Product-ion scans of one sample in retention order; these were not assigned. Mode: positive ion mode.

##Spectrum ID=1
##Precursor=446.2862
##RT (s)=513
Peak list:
177.1112;14
283.2615;48
284.2670;18
443.3354;18
444.3370;37
446.2831;100

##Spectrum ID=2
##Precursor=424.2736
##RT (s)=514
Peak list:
289.1563;15
309.2797;100
310.2839;28
324.3279;42
385.1788;29
424.2727;76

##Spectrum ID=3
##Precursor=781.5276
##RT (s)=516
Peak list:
781.5262;100

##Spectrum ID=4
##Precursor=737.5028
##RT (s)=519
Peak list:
737.5029;100

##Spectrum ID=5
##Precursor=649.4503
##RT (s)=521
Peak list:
648.0712;1
649.4501;100

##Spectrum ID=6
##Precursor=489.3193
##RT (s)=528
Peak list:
429.3247;5
487.3593;100
489.3194;14

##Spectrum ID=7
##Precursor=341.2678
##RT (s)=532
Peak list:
341.2681;100

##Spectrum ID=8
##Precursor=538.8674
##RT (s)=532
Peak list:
133.0847;100
144.0757;49
166.0894;50
177.1124;98
289.1628;27
333.1908;58
377.2148;23

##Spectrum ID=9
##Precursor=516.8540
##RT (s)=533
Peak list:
133.0868;100
144.0793;39
177.1115;43
188.1022;29
210.1230;19
311.2957;36
333.1883;54
375.2066;32
377.2179;22

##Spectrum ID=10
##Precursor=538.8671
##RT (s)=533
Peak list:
133.0834;61
144.0772;100
166.0888;73
177.1098;73
221.1360;74
283.2621;69
333.1893;88

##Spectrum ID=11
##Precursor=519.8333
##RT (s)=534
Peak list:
133.0905;9
144.0764;9
162.9883;13
166.0929;6
177.1142;8
289.1577;7
359.2033;7
361.2054;7
517.3690;100
519.8316;81

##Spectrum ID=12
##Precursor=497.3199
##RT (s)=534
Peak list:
133.0855;8
144.0759;5
177.1135;6
333.1892;5
377.2128;7
427.1998;3
481.2642;2
494.3086;4
494.8134;3
497.3200;100

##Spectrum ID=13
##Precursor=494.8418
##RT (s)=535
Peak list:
133.0853;95
144.0754;29
177.1120;100
221.1388;28
289.1607;24
333.1899;35
375.1913;21
377.2164;46
419.2180;25
435.2296;23

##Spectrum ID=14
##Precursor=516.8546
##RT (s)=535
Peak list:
87.0416;38
133.0880;100
144.0768;43
166.0951;51
177.1103;39
282.2776;46
289.1572;49
311.2950;47

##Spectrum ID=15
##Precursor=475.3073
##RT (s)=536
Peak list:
133.0848;12
166.0889;4
178.1165;4
289.1576;4
333.1918;10
377.2241;9
378.2078;4
472.7990;5
473.3449;100
475.3050;95

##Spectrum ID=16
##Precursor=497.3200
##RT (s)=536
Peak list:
144.0768;12
166.0864;9
177.1154;6
333.1905;8
377.2161;6
421.2430;6
497.3184;100

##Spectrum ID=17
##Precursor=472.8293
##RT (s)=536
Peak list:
133.0862;63
144.0758;57
146.0945;29
166.0883;36
177.1117;100
221.1401;27
289.1576;42
333.1880;50
377.2208;51
413.2865;33

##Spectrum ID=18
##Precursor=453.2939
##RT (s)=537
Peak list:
133.0882;8
177.1124;8
333.1886;7
377.2198;6
421.2498;5
450.7827;9
453.2924;100

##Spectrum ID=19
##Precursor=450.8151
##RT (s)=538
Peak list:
133.0864;65
144.0778;85
177.1134;100
333.1858;64
377.2166;71

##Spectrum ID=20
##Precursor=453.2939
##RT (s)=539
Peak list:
144.0746;12
437.2354;10
450.7806;7
453.2928;100

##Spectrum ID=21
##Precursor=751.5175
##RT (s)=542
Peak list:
133.0864;2
751.5156;100

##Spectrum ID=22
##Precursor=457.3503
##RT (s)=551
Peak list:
337.3107;11
338.3148;5
339.3271;35
340.3277;11
457.3480;100

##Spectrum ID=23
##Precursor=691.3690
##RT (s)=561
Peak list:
571.4141;8
691.3681;100

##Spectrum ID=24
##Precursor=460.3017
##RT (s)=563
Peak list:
133.0844;6
457.2990;6
457.7945;8
460.3007;100

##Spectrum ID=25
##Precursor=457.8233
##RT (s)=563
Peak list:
133.0867;100
177.1145;100

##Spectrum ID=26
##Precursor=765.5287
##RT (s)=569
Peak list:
765.5313;100

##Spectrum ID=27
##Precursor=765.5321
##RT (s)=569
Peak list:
765.5341;100

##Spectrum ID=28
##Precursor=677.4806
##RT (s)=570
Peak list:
677.4786;100

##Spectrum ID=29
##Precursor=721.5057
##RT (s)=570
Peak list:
133.0818;2
721.5060;100

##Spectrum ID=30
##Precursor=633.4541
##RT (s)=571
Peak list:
633.4551;100

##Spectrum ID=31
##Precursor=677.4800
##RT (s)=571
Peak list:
675.4354;2
677.4811;100

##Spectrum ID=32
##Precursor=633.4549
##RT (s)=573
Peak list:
633.4552;100

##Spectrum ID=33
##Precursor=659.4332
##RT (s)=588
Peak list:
659.4349;100

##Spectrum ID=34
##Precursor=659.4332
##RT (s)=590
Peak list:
657.4898;3
659.4346;100

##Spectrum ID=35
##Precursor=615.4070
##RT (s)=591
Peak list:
215.1285;4
615.4057;100

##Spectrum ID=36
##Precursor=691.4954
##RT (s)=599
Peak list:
177.1139;1
691.4957;100

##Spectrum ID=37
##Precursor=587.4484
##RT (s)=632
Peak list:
177.1144;4
587.4492;100

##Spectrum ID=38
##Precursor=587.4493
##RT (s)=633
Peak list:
587.4504;100

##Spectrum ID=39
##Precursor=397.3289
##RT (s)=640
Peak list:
396.4557;5
397.3291;100

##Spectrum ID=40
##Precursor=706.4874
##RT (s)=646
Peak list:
133.0860;98
166.0922;81
177.1117;100
178.1180;39
188.1041;42
210.1121;43
221.1400;37
333.1868;41
377.2125;36

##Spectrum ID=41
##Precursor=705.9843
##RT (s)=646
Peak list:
133.0843;100
144.0759;54
166.0898;66
177.1129;91
188.1036;40
221.1382;67
377.2100;36

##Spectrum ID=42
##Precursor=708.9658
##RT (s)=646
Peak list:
144.0769;12
166.0868;5
188.1025;6
708.9655;100

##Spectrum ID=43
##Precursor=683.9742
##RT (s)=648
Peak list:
133.0853;69
144.0744;29
166.0927;62
177.1139;100
188.1005;48
210.1179;49
221.1383;45
333.1904;41
421.2429;51
463.2564;27

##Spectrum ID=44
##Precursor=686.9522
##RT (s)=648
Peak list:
133.0865;7
144.0777;5
166.0909;7
177.1116;8
188.1001;7
210.1169;5
377.2206;7
686.9540;100

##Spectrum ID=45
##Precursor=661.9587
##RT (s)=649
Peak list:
133.0863;38
144.0771;100
155.0984;30
177.1144;71
188.1050;31
210.1183;41
221.1397;33
232.1286;39
421.2469;35
657.3727;31

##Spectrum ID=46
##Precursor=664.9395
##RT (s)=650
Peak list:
133.0856;5
144.0767;8
166.0911;6
177.1128;8
221.1378;3
421.2495;4
515.3636;3
664.9386;100

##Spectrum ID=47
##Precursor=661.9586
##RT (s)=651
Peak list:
133.0862;55
144.0768;33
166.0900;42
177.1121;40
188.0998;39
210.1172;24
305.1519;27
333.1926;22
657.3614;21
659.4718;100

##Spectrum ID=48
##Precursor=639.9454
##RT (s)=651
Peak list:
133.0842;100
144.0759;74
166.0898;28
177.1126;77
210.1157;32
221.1357;20
333.1883;39
377.2161;41
378.2215;22
421.2380;22

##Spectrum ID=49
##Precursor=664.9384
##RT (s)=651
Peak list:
133.0871;16
166.0914;8
177.1113;7
375.1972;9
377.2147;9
664.9382;100

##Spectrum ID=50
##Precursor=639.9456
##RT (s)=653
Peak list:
133.0852;83
144.0760;100
166.0897;45
177.1127;87
178.1152;29
221.1376;69
265.1650;51
333.1849;64
377.2148;48
378.2167;43

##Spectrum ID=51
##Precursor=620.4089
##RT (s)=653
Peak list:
133.0837;6
144.0764;7
166.0903;5
221.1354;6
333.1824;5
377.2145;4
613.3403;4
617.4446;4
618.4550;4
620.4100;100

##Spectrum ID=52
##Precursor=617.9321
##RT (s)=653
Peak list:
133.0848;67
144.0780;20
166.0904;29
177.1137;36
188.1016;27
210.1120;22
333.1917;30
377.2268;18
421.2412;28
615.4441;100

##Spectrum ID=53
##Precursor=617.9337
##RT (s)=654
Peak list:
133.0861;100
144.0765;82
166.0890;32
177.1129;66
188.1026;26
221.1363;44
333.1887;28
377.2118;28
421.2409;25
615.4457;85

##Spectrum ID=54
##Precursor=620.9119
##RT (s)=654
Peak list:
133.0855;7
144.0751;7
166.0900;4
177.1115;5
188.1004;4
377.2136;6
421.2394;3
485.3487;4
613.3541;4
620.9126;100

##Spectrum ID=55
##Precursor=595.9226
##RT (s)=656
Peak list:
131.0677;29
133.0862;100
144.0776;52
166.0899;71
177.1120;82
221.1407;30
333.1910;41
377.2129;44
421.2363;33
441.3162;42

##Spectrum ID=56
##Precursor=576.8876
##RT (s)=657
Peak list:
133.0865;9
144.0749;12
177.1105;12
215.1294;9
576.8846;100

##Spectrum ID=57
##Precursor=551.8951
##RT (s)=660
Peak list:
133.0867;79
144.0758;100
166.0879;26
177.1125;69
188.1008;24
289.1539;23
333.1880;20
419.2259;26
463.2541;24
525.2856;27

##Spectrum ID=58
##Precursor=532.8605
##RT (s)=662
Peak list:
133.0887;26
166.0859;9
377.2133;19
525.3004;10
526.2994;9
530.4183;9
532.8620;100

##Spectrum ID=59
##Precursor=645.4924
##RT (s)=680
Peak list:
645.4930;100

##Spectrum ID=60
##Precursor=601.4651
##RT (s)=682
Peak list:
601.4651;100

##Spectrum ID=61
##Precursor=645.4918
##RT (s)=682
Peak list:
643.4835;4
645.4911;100

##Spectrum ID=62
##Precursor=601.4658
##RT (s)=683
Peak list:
601.4651;100

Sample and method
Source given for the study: Homo sapiens
MS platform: maXis
Material: child mattress dust
Health: no asthma
Dataset: Mattress Dust
